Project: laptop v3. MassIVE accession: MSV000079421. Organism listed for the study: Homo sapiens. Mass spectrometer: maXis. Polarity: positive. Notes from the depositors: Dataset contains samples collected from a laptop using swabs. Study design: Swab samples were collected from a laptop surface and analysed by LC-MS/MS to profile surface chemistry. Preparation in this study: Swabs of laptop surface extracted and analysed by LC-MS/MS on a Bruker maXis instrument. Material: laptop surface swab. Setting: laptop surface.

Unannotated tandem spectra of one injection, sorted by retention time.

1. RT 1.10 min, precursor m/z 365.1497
129.024	47
136.087	43
169.045	56
192.072	49
198.012	43
209.072	70
222.054	46
225.114	43
233.079	100
349.206	50

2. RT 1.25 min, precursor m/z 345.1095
65.077	13
105.033	45
120.076	14
125.095	14
142.987	13
163.074	28
182.918	16
183.099	100
184.101	18
185.079	26

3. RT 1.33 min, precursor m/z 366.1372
105.029	59
144.126	59
145.004	63
163.079	56
170.023	62
173.008	61
173.071	58
223.093	91
243.099	56
366.137	100

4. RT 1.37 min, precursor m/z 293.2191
86.114	12
123.038	18
128.988	13
139.038	30
147.041	17
157.083	100
182.157	12
217.089	13
235.107	21
291.093	12

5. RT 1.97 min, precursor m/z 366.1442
105.033	50
183.096	89
206.984	51
245.002	52
278.090	52
281.108	53
289.083	50
303.084	52
307.155	53
366.140	100

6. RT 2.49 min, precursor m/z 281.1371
147.091	75
158.996	93
162.090	65
170.039	66
171.074	62
193.084	59
200.048	60
203.077	63
265.140	70
279.084	100

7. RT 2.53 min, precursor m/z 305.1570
122.035	39
123.044	16
137.059	100
138.061	15
157.124	17
165.069	16
166.077	14
181.066	21
259.100	15
305.154	37

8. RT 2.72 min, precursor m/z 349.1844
110.036	45
125.059	63
127.039	17
139.038	54
140.046	12
153.055	96
154.062	55
155.066	15
185.081	57
349.183	100

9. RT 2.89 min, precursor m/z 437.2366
117.068	9
119.054	10
122.048	9
139.042	13
249.113	11
251.125	24
273.296	9
435.202	11
435.263	10
437.236	100

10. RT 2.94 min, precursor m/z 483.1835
137.063	21
211.077	16
265.144	17
267.158	16
281.128	17
297.110	16
297.161	15
353.118	19
481.266	100
483.183	78

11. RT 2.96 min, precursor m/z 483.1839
137.058	21
181.055	13
237.096	13
253.088	15
267.159	16
279.119	12
281.138	17
435.186	13
481.262	60
483.183	100

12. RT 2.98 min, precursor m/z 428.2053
107.053	21
158.069	22
166.061	30
167.063	19
173.092	22
177.065	19
184.072	100
185.077	22
233.114	30
267.092	21
